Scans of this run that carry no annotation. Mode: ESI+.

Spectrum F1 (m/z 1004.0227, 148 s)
> 86.100:63
> 87.101:71
> 379.843:57
> 426.363:81
> 459.741:55
> 488.689:55
> 612.422:87
> 666.238:81
> 700.274:53
> 704.997:61
> 774.180:47
> 793.296:53
> 821.330:51
> 826.019:65
> 856.235:93
> 901.967:57
> 922.000:63
> 943.993:999
> 944.089:85
> 945.003:235
> 946.002:185
> 967.904:53

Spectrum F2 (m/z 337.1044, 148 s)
> 89.006:257
> 128.989:605
> 131.951:500
> 167.028:605
> 191.023:484
> 196.927:424
> 197.045:999
> 201.127:454
> 203.971:862
> 204.929:197
> 220.855:877
> 225.859:484
> 228.918:439
> 261.009:454
> 266.884:484
> 272.994:757
> 275.119:333
> 290.888:454
> 307.951:545
> 315.868:272
> 332.231:363
> 334.859:575

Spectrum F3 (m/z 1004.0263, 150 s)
> 83.022:86
> 86.099:50
> 88.111:53
> 115.037:74
> 228.907:65
> 315.901:78
> 386.838:78
> 396.903:82
> 402.816:44
> 564.344:67
> 620.944:59
> 674.159:76
> 698.762:72
> 768.653:57
> 781.690:55
> 796.732:88
> 810.657:122
> 812.885:72
> 922.048:48
> 943.987:999
> 945.011:191
> 945.983:55

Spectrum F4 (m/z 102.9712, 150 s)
> 79.019:147
> 84.961:999
> 88.025:237
> 97.028:130
> 102.969:170

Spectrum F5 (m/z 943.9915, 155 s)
> 150.968:130
> 202.897:85
> 242.978:69
> 415.507:133
> 631.753:69
> 786.023:85
> 923.011:82
> 943.986:999

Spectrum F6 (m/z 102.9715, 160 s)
> 79.018:107
> 84.960:999
> 88.025:515
> 97.029:132
> 100.014:99
> 102.974:212

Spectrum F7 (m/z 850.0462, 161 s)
> 114.976:120
> 202.864:95
> 232.926:179
> 246.920:118
> 249.899:95
> 359.950:109
> 373.790:90
> 412.310:115
> 451.963:104
> 489.971:115
> 521.169:112
> 523.954:204
> 552.782:104
> 597.715:90
> 655.988:151
> 675.979:201
> 678.014:109
> 724.868:112
> 807.996:999
> 808.998:171
> 809.034:182
> 850.038:308

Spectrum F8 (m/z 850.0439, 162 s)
> 184.945:40
> 228.919:38
> 245.944:39
> 246.925:52
> 248.917:40
> 271.847:49
> 278.941:35
> 299.994:43
> 338.926:55
> 380.743:38
> 431.940:40
> 451.954:72
> 471.965:39
> 538.877:45
> 583.991:37
> 596.719:39
> 681.957:36
> 794.708:47
> 807.541:38
> 808.002:999
> 809.006:233
> 850.043:191

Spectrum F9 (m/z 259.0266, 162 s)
> 84.965:201
> 96.043:158
> 97.103:154
> 98.070:201
> 116.933:179
> 128.986:137
> 129.054:162
> 131.002:999
> 149.012:171
> 159.016:196
> 166.985:273
> 167.032:213
> 167.979:141
> 184.988:184
> 185.985:175
> 205.043:188
> 213.983:145
> 214.932:166
> 223.050:747
> 223.911:145
> 257.247:158
> 259.030:213

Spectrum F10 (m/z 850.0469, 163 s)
> 131.958:45
> 227.936:68
> 233.075:48
> 245.934:47
> 354.861:52
> 378.000:44
> 460.001:48
> 471.936:49
> 529.914:41
> 543.949:66
> 545.902:49
> 548.882:43
> 552.741:54
> 554.077:52
> 583.970:57
> 668.859:49
> 675.960:45
> 726.489:43
> 807.856:48
> 808.006:999
> 808.993:143
> 850.044:103

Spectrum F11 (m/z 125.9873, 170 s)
> 79.017:50
> 82.010:48
> 84.046:41
> 84.960:999
> 93.021:98
> 97.008:123
> 97.064:45
> 99.005:54
> 101.032:75
> 102.026:43
> 105.999:25
> 107.955:34
> 108.962:34
> 109.020:51
> 113.029:63
> 116.930:45
> 120.982:33
> 125.987:89

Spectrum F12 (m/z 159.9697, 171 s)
> 84.968:158
> 95.082:117
> 95.974:258
> 97.028:86
> 97.970:807
> 107.952:144
> 112.974:155
> 113.964:467
> 114.974:93
> 115.985:96
> 118.945:127
> 120.025:144
> 123.084:151
> 128.953:113
> 131.977:96
> 133.981:103
> 135.949:206
> 136.028:161
> 141.958:573
> 147.962:93
> 148.974:124
> 159.968:999

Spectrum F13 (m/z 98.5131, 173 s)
> 84.960:83
> 86.006:159
> 86.940:60
> 87.005:741
> 87.079:83
> 88.024:134
> 96.009:999
> 97.013:99

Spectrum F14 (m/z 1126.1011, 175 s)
> 146.062:197
> 159.090:41
> 188.071:824
> 189.075:92
> 190.080:33
> 205.098:999
> 206.096:85
> 246.923:38
> 471.957:33
> 501.853:39
> 513.215:34
> 658.805:34
> 675.998:38
> 677.981:48
> 789.975:50
> 846.763:38
> 873.327:42
> 921.894:33
> 922.012:317
> 923.010:94
> 924.040:38
> 975.311:38

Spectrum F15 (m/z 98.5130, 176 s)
> 78.000:184
> 82.997:155
> 87.005:638
> 88.023:151
> 96.010:999

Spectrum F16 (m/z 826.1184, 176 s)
> 118.066:73
> 188.072:427
> 205.066:45
> 205.098:311
> 207.111:43
> 229.922:47
> 287.945:33
> 331.955:70
> 351.958:42
> 393.975:44
> 413.973:33
> 470.953:35
> 477.990:45
> 540.007:98
> 545.349:41
> 557.999:79
> 622.030:999
> 623.032:155
> 644.020:47
> 661.198:41
> 694.037:46
> 723.774:41

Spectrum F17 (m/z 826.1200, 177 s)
> 146.061:31
> 184.970:36
> 188.071:381
> 189.072:76
> 205.097:329
> 206.101:37
> 227.932:35
> 254.926:45
> 274.926:42
> 287.947:49
> 311.001:35
> 311.951:48
> 331.945:36
> 455.987:41
> 476.997:33
> 477.978:39
> 539.996:78
> 558.015:39
> 619.331:36
> 622.030:999
> 623.035:100
> 624.024:34

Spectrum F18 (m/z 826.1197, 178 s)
> 132.081:62
> 144.083:52
> 146.060:130
> 147.063:92
> 167.940:46
> 170.060:44
> 188.071:373
> 189.070:54
> 205.098:404
> 206.102:69
> 206.860:43
> 212.915:50
> 249.059:37
> 351.953:58
> 393.970:53
> 413.982:43
> 477.984:50
> 527.893:39
> 540.001:50
> 622.026:999
> 623.023:232
> 718.458:40

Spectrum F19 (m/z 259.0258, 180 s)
> 83.050:114
> 95.084:99
> 123.957:145
> 125.094:111
> 131.003:492
> 149.016:241
> 164.985:158
> 166.981:155
> 171.122:127
> 183.099:124
> 184.993:74
> 198.981:108
> 203.001:105
> 204.914:68
> 212.033:68
> 212.978:71
> 215.008:77
> 215.054:74
> 219.964:80
> 220.981:105
> 223.049:999
> 242.024:90

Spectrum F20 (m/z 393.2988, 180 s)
> 84.082:80
> 111.981:80
> 114.952:90
> 131.000:93
> 173.128:83
> 188.074:100
> 208.889:90
> 242.939:102
> 246.986:83
> 256.902:85
> 262.957:90
> 274.985:90
> 279.907:105
> 300.941:102
> 310.924:90
> 324.402:93
> 331.880:80
> 337.940:100
> 344.928:119
> 363.284:83
> 367.119:100
> 393.298:999

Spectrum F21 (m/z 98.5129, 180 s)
> 78.000:43
> 87.004:999
> 96.011:377

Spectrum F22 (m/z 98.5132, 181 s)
> 78.001:288
> 79.020:110
> 80.024:107
> 86.005:136
> 87.004:999
> 88.026:270
> 95.987:113
> 96.010:937
> 96.059:50

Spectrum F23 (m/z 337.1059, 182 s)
> 131.002:115
> 137.059:126
> 149.018:161
> 167.919:168
> 181.082:115
> 182.912:129
> 210.894:80
> 214.937:105
> 214.968:101
> 218.926:126
> 232.996:98
> 266.020:115
> 276.976:105
> 287.017:119
> 289.048:101
> 292.877:108
> 299.853:84
> 304.943:84
> 309.969:129
> 314.854:140
> 316.846:140
> 337.105:999

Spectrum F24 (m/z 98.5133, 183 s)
> 78.000:75
> 84.959:75
> 87.005:999
> 96.012:433
> 97.010:55

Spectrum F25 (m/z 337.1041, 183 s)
> 115.076:119
> 131.003:182
> 134.997:182
> 158.019:182
> 160.968:140
> 167.000:224
> 179.066:157
> 179.998:165
> 196.097:178
> 198.939:195
> 201.167:157
> 209.076:119
> 211.949:110
> 241.011:182
> 248.929:144
> 249.023:123
> 258.862:203
> 259.929:262
> 263.076:119
> 266.909:148
> 301.081:203
> 337.101:999

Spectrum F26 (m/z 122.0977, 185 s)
> 77.042:86
> 79.017:287
> 88.025:999
> 88.047:77
> 88.880:61
> 97.028:287
> 100.031:191
> 104.009:84
> 107.073:63
> 108.937:77
> 109.944:77
> 113.961:75
> 122.098:945

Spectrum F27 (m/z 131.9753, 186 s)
> 77.003:169
> 84.964:202
> 86.096:220
> 87.104:216
> 89.940:164
> 90.907:127
> 93.020:375
> 97.028:197
> 97.065:174
> 97.934:155
> 99.005:141
> 106.026:155
> 108.988:188
> 112.030:999
> 112.955:183
> 113.964:488
> 117.948:174
> 118.935:216
> 120.026:220
> 121.970:160
> 122.019:370
> 131.978:591

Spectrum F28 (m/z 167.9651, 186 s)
> 84.961:999
> 86.954:68
> 97.994:49
> 103.006:84
> 105.964:190
> 109.065:289
> 111.049:57
> 116.004:53
> 123.083:72
> 125.957:72
> 125.985:409
> 130.999:61
> 133.955:61
> 140.988:65
> 143.998:114
> 145.000:63
> 149.020:76
> 156.063:63
> 159.974:76
> 162.012:291
> 165.981:51
> 167.967:114

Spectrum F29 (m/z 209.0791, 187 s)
> 84.960:320
> 97.064:136
> 112.990:118
> 125.987:264
> 128.894:147
> 128.983:125
> 149.075:132
> 158.102:121
> 161.970:114
> 165.005:121
> 168.982:107
> 170.001:114
> 172.989:118
> 181.944:92
> 183.087:231
> 191.955:209
> 192.106:107
> 193.128:129
> 193.926:110
> 196.916:125
> 205.034:162
> 209.080:999

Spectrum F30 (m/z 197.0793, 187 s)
> 83.011:83
> 84.963:97
> 93.073:83
> 98.988:77
> 113.990:77
> 119.087:134
> 121.954:74
> 122.028:91
> 126.033:128
> 127.973:151
> 131.005:105
> 141.960:97
> 142.970:333
> 152.931:77
> 154.967:85
> 157.018:91
> 159.797:85
> 169.077:85
> 172.988:88
> 175.023:213
> 179.130:117
> 197.079:999

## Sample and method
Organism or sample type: Mus musculus
MS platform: maXis 4G
Preparation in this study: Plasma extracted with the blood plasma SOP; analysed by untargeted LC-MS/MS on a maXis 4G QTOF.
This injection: group: germ-free mouse
Project: Nobel twin study blood plasma
